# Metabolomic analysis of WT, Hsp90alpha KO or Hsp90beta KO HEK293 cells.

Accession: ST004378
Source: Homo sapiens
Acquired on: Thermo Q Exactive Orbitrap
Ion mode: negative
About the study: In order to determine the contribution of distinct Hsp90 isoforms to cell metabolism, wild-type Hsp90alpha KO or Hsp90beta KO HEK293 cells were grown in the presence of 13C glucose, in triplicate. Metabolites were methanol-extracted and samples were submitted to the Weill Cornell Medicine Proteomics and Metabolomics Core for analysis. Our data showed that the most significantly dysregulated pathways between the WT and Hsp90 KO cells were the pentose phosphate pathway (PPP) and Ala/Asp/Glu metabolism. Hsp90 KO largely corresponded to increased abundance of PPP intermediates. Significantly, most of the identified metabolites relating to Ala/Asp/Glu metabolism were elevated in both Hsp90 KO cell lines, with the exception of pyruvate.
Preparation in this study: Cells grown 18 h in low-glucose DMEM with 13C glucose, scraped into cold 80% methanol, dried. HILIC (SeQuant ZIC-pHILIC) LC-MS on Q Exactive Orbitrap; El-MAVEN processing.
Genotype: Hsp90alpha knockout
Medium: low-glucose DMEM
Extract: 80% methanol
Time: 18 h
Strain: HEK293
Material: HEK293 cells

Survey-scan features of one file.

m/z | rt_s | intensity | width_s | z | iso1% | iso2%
273.038 | 721 | 6.5e5 | 15 | 1 | 10 | 29
175.038 | 721 | 6.5e5 | 14 | - | - | -
210.028 | 722 | 8.9e7 | 13 | 1 | 5 | 1
192.018 | 722 | 7.7e6 | 13 | 1 | 5 | 1
78.959 | 722 | 5.6e6 | 17 | - | - | -
138.020 | 722 | 3.8e6 | 12 | - | - | -
632.105 | 722 | 2.0e6 | 13 | 1 | 14 | 4
211.026 | 722 | 1.0e6 | 13 | - | - | -
120.981 | 722 | 9.4e5 | 14 | - | - | -
843.154 | 722 | 8.9e5 | 11 | 1 | 23 | -
116.072 | 722 | 8.4e5 | 353 | - | - | -
289.995 | 722 | 6.0e5 | 13 | - | - | -
232.010 | 722 | 5.0e5 | 15 | - | - | -
323.028 | 724 | 1.6e6 | 13 | 1 | 12 | 23
130.087 | 724 | 1.4e6 | 17 | - | - | -
328.045 | 725 | 6.9e5 | 13 | 1 | 10 | -
637.063 | 727 | 7.9e5 | 12 | 1 | 19 | 14
426.022 | 728 | 1.2e7 | 15 | 1 | 12 | 11
119.035 | 728 | 6.6e6 | 24 | - | - | -
429.032 | 728 | 1.2e6 | 15 | 1 | 33 | -
431.039 | 730 | 2.2e6 | 15 | 1 | 11 | 5
519.041 | 730 | 9.2e5 | 6 | 1 | 8 | -
333.059 | 730 | 6.3e5 | 11 | - | - | -
606.077 | 731 | 1.1e7 | 11 | 1 | 22 | 15
302.533 | 731 | 2.3e6 | 16 | 2 | 22 | -
611.096 | 731 | 1.9e6 | 11 | - | - | -
612.099 | 731 | 1.5e6 | 12 | 1 | 27 | -
609.087 | 731 | 1.2e6 | 13 | 1 | 48 | -
132.946 | 731 | 6.9e5 | 4 | - | - | -
614.106 | 731 | 6.8e5 | 11 | 1 | 44 | 26
617.116 | 731 | 4.5e5 | 10 | 1 | 14 | 27
96.970 | 732 | 5.1e7 | 5 | - | - | -
194.013 | 732 | 6.3e5 | 11 | - | - | -
269.978 | 732 | 5.8e5 | 7 | - | - | -
172.001 | 732 | 5.4e5 | 10 | - | - | -
305.042 | 732 | 5.3e5 | 11 | 1 | 28 | 17
389.133 | 732 | 4.9e5 | 13 | - | - | -
303.537 | 732 | 4.3e5 | 12 | 1 | 34 | -
308.005 | 733 | 4.2e6 | 11 | 1 | 5 | 2
405.982 | 733 | 3.3e6 | 12 | 1 | 5 | 4
503.959 | 733 | 9.6e5 | 11 | - | - | -
523.999 | 733 | 9.6e5 | 10 | 1 | 11 | 12
272.018 | 733 | 8.1e5 | 11 | 1 | 8 | -
266.968 | 733 | 4.6e5 | 7 | - | - | -
119.035 | 734 | 6.4e6 | 6 | - | - | -
147.030 | 734 | 6.7e5 | 23 | - | - | -
319.037 | 734 | 5.8e5 | 13 | - | - | -
402.995 | 736 | 1.4e6 | 13 | 1 | 13 | 12
117.019 | 738 | 4.5e6 | 18 | 1 | 6 | -
134.943 | 738 | 1.8e6 | 17 | - | - | -
194.954 | 738 | 1.1e6 | 23 | - | - | -
147.030 | 738 | 8.5e5 | 17 | - | - | -
191.020 | 738 | 7.0e5 | 23 | 1 | 15 | -
78.959 | 739 | 1.2e7 | 8 | - | - | -
194.935 | 739 | 7.1e5 | 24 | - | - | -
96.965 | 739 | 5.1e5 | 12 | - | - | -
390.900 | 740 | 9.4e6 | 28 | - | - | -
132.946 | 740 | 5.6e6 | 16 | - | - | -
488.877 | 740 | 2.1e6 | 38 | - | - | -
156.991 | 740 | 1.2e6 | 24 | - | - | -
189.052 | 740 | 6.6e5 | 16 | - | - | -
194.946 | 742 | 2.9e8 | 19 | 1 | 0 | 2
96.970 | 742 | 2.1e8 | 12 | 1 | 0 | 1
176.936 | 742 | 9.3e7 | 19 | 1 | 0 | 1
292.923 | 742 | 8.2e7 | 21 | 1 | 1 | 2
119.035 | 742 | 6.1e6 | 5 | - | - | -
158.925 | 742 | 1.6e6 | 19 | - | - | -
216.928 | 742 | 6.8e5 | 50 | - | - | -
684.840 | 742 | 4.5e5 | 34 | - | - | -
287.995 | 743 | 5.6e5 | 16 | - | - | -
194.943 | 744 | 3.7e6 | 19 | - | - | -
138.020 | 744 | 3.6e6 | 7 | - | - | -
177.040 | 744 | 1.7e6 | 172 | - | - | -
119.035 | 745 | 6.6e6 | 10 | - | - | -
586.857 | 745 | 8.7e5 | 39 | - | - | -
193.028 | 745 | 5.6e5 | 17 | - | - | -
115.050 | 745 | 5.0e5 | 17 | - | - | -
291.005 | 745 | 4.7e5 | 16 | - | - | -
96.970 | 746 | 1.9e8 | 7 | - | - | -
112.040 | 746 | 7.7e5 | 24 | - | - | -
178.973 | 746 | 5.4e5 | 50 | - | - | -
112.986 | 748 | 1.6e6 | 7 | - | - | -
190.018 | 748 | 7.4e5 | 18 | - | - | -
174.947 | 749 | 5.0e5 | 40 | - | - | -
75.009 | 750 | 8.1e5 | 66 | - | - | -
96.970 | 751 | 1.4e8 | 7 | - | - | -
92.034 | 751 | 1.3e6 | 5 | - | - | -
89.024 | 752 | 3.4e6 | 86 | - | - | -
128.035 | 754 | 7.2e6 | 7 | - | - | -
259.022 | 755 | 7.7e5 | 20 | 1 | 8 | -
512.822 | 756 | 1.3e6 | 38 | - | - | -
92.034 | 756 | 1.3e6 | 36 | - | - | -
112.986 | 757 | 1.7e6 | 11 | - | - | -
145.014 | 757 | 1.3e6 | 5 | - | - | -
134.943 | 757 | 8.0e5 | 14 | - | - | -
265.042 | 757 | 6.9e5 | 22 | - | - | -
119.035 | 759 | 6.4e6 | 12 | - | - | -
130.087 | 759 | 1.2e6 | 36 | - | - | -
88.004 | 760 | 9.4e5 | 328 | - | - | -
414.846 | 760 | 9.4e5 | 36 | - | - | -
